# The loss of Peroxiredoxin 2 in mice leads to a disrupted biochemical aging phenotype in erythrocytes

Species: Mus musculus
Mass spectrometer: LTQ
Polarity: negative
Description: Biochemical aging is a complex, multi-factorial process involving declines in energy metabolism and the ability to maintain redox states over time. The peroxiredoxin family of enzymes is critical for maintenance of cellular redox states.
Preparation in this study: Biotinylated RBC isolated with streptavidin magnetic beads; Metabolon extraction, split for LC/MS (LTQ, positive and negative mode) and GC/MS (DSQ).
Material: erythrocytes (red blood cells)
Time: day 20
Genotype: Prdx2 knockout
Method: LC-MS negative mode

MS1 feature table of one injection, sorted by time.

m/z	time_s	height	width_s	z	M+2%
678.7	356	7.9e3	3	-	-
843.0	356	7.4e3	2	-	-
869.2	356	6.7e3	2	-	-
855.8	356	5.5e3	6	-	-
366.4	356	5.3e3	5	-	-
828.3	356	4.9e3	2	-	-
814.5	356	4.8e3	6	-	-
567.6	356	4.6e3	9	-	-
687.8	356	4.4e3	4	-	-
801.7	356	3.7e3	7	-	-
316.5	357	1.4e4	2	-	-
438.5	357	6.3e3	4	-	-
856.2	357	5.8e3	5	-	-
118.2	357	5.6e3	8	-	-
901.7	357	4.8e3	4	-	-
674.6	357	4.6e3	5	1	-
458.5	357	3.8e3	3	-	-
493.4	357	2.9e3	3	-	-
844.2	357	1.6e4	20	-	-
270.4	357	1.1e4	2	-	-
337.4	357	1.1e4	4	-	-
397.2	357	1.0e4	3	-	-
686.9	357	4.1e3	2	-	-
323.4	357	4.0e3	4	-	-
792.6	357	1.1e4	7	-	-
505.9	357	9.1e3	5	-	-
731.7	357	9.0e3	9	-	-
721.6	357	5.7e3	5	-	-
920.2	357	5.4e3	5	-	-
275.1	357	5.2e3	12	-	-
703.3	357	4.9e3	2	1	-
880.4	357	3.4e3	7	-	-
644.6	358	1.6e4	16	-	-
763.5	358	7.3e3	2	-	-
431.4	358	6.9e3	7	-	-
751.5	358	5.7e3	6	1	-
653.7	358	4.8e3	5	-	-
442.7	358	4.7e3	5	-	-
823.5	358	4.6e3	8	-	-
610.6	358	4.6e3	5	-	-
452.7	358	3.0e3	4	-	-
669.6	358	2.5e3	4	-	-
131.1	358	1.5e4	26	-	-
314.3	358	1.3e4	6	-	-
372.5	358	1.2e4	6	-	-
877.5	358	1.2e4	4	-	-
410.4	358	1.0e4	3	-	-
856.7	358	9.2e3	5	-	-
203.1	358	5.2e3	2	-	-
910.1	358	5.0e3	4	-	-
654.5	358	4.7e3	4	-	-
504.6	358	4.1e3	4	-	-
917.6	358	3.6e3	5	-	-
738.5	358	3.0e3	4	-	-
861.9	359	1.4e4	5	1	-
401.0	359	1.2e4	5	-	-
666.0	359	7.7e3	7	-	-
623.5	359	7.4e3	3	-	-
710.5	359	4.9e3	6	-	-
496.3	359	4.3e3	6	-	-
382.4	359	4.1e3	18	-	-
714.6	359	4.0e3	3	-	-
680.8	359	1.1e4	4	-	-
368.5	359	9.8e3	6	-	-
595.5	359	9.1e3	3	-	-
262.3	359	6.8e3	14	-	-
508.6	359	6.4e3	3	-	-
931.6	359	4.9e3	7	-	-
266.3	359	4.4e3	5	-	-
222.3	359	4.0e3	7	-	-
592.2	359	3.9e3	4	-	-
385.4	359	3.9e3	11	-	-
578.5	359	3.7e3	2	-	-
864.8	359	2.9e3	4	-	-
354.9	359	1.5e4	4	-	-
796.3	359	8.0e3	3	-	-
678.9	359	7.9e3	5	-	-
691.1	359	7.8e3	5	-	-
474.4	359	7.2e3	4	-	-
369.5	359	5.8e3	6	-	-
853.8	359	5.8e3	4	-	-
775.6	359	5.6e3	2	-	-
370.8	359	5.6e3	5	-	-
415.4	359	5.2e3	7	-	-
732.6	359	4.9e3	4	-	-
414.0	359	4.6e3	5	-	-
308.3	359	4.4e3	6	-	-
449.5	359	4.0e3	7	-	-
207.1	360	1.2e4	11	-	-
374.2	360	9.5e3	11	-	-
666.4	360	8.0e3	6	-	-
338.6	360	7.6e3	10	-	-
905.0	360	7.0e3	3	-	-
668.2	360	6.6e3	5	-	-
705.6	360	6.3e3	5	-	-
194.3	360	6.1e3	12	-	-
416.2	360	5.9e3	5	-	-
260.1	360	5.8e3	12	-	-
430.4	360	5.8e3	3	-	-
734.5	360	5.3e3	3	-	-
489.5	360	4.5e3	3	-	-
402.1	360	4.2e3	3	-	-
882.4	360	4.0e3	3	-	-
378.6	360	3.6e3	5	-	-
453.7	360	2.8e3	4	-	-
597.5	360	2.6e3	2	-	-
329.3	360	1.5e4	4	-	-
680.3	360	1.5e4	2	-	-
500.0	360	1.3e4	2	1	-
571.0	360	8.4e3	2	-	-
142.5	360	7.6e3	4	-	-
639.5	360	7.6e3	6	-	-
809.0	360	7.2e3	6	-	-
380.4	360	5.5e3	9	-	-
909.2	360	4.4e3	4	-	-
483.4	360	2.9e3	5	-	-
540.5	361	1.4e4	2	-	-
694.0	361	1.2e4	4	-	-
258.6	361	9.7e3	2	-	-
448.5	361	9.7e3	14	-	-
343.3	361	8.6e3	7	-	-
203.1	361	8.6e3	5	-	-
843.6	361	7.6e3	9	-	-
315.3	361	7.0e3	10	-	-
689.4	361	6.6e3	4	-	-
218.1	361	6.5e3	5	-	-
619.6	361	6.2e3	3	-	-
907.5	361	5.1e3	6	-	-
307.3	361	4.8e3	9	-	-
550.5	361	4.5e3	3	-	-
488.7	361	4.0e3	5	-	-
787.5	361	1.3e4	9	-	-
399.7	361	8.3e3	6	-	-
330.4	361	7.7e3	3	-	-
412.8	361	7.0e3	19	-	-
429.1	361	6.4e3	4	-	-
512.3	361	5.2e3	2	-	-
286.3	361	5.1e3	4	-	-
890.1	361	4.8e3	5	-	-
408.3	361	4.6e3	3	-	-
828.6	361	4.5e3	3	-	-
495.4	361	4.3e3	5	-	-
451.5	361	3.5e3	3	-	-
361.4	361	3.3e3	5	-	-
914.6	361	2.9e3	2	-	-
918.1	361	2.8e3	7	-	-
646.7	361	1.5e4	3	-	-
397.7	361	9.3e3	3	-	-
328.4	361	8.4e3	7	-	-
681.4	361	8.2e3	3	1	-
355.8	361	7.7e3	6	-	-
651.7	361	7.4e3	12	-	-
723.3	361	7.3e3	6	-	-
196.1	361	7.0e3	15	-	-
722.1	361	6.4e3	5	-	-
708.7	361	5.6e3	5	-	-
932.3	361	4.7e3	8	1	-
538.4	361	4.1e3	3	-	-
535.8	361	3.9e3	7	-	-
897.5	361	3.4e3	4	-	-
425.8	361	2.5e3	4	-	-
904.5	362	7.2e3	4	-	-
668.8	362	6.2e3	5	-	-
441.3	362	5.6e3	6	-	-
565.6	362	5.6e3	2	-	-
674.7	362	5.3e3	4	-	-
302.2	362	4.9e3	5	-	-
349.3	362	3.7e3	9	-	-
547.5	362	3.5e3	6	-	-
376.7	362	3.1e3	5	-	-
539.6	362	3.0e3	2	-	-
545.5	362	2.9e3	3	-	-
504.8	362	2.9e3	5	-	-
202.3	362	2.3e3	3	-	-
519.5	362	1.5e4	18	-	-
301.1	362	1.1e4	3	-	-
796.5	362	1.1e4	5	1	-
666.8	362	1.0e4	3	-	-
720.6	362	8.0e3	7	-	-
639.8	362	7.3e3	3	-	-
389.1	362	5.3e3	11	-	-
268.3	362	5.0e3	7	-	-
217.1	362	4.6e3	16	-	-
375.6	362	4.5e3	3	-	-
673.4	362	3.9e3	9	-	-
274.2	362	3.4e3	8	-	-
694.8	363	1.3e4	3	-	-
120.2	363	1.1e4	39	-	-
280.4	363	1.1e4	16	-	-
849.1	363	7.7e3	5	-	-
829.6	363	4.6e3	12	-	-
854.4	363	3.9e3	10	-	-
864.3	363	3.8e3	3	-	-
328.8	363	1.5e4	3	-	-
395.5	363	1.4e4	4	-	-
664.7	363	1.1e4	5	1	-
398.3	363	9.6e3	3	-	-
695.5	363	8.9e3	8	-	-
693.1	363	8.7e3	7	-	-
919.1	363	6.7e3	4	-	-
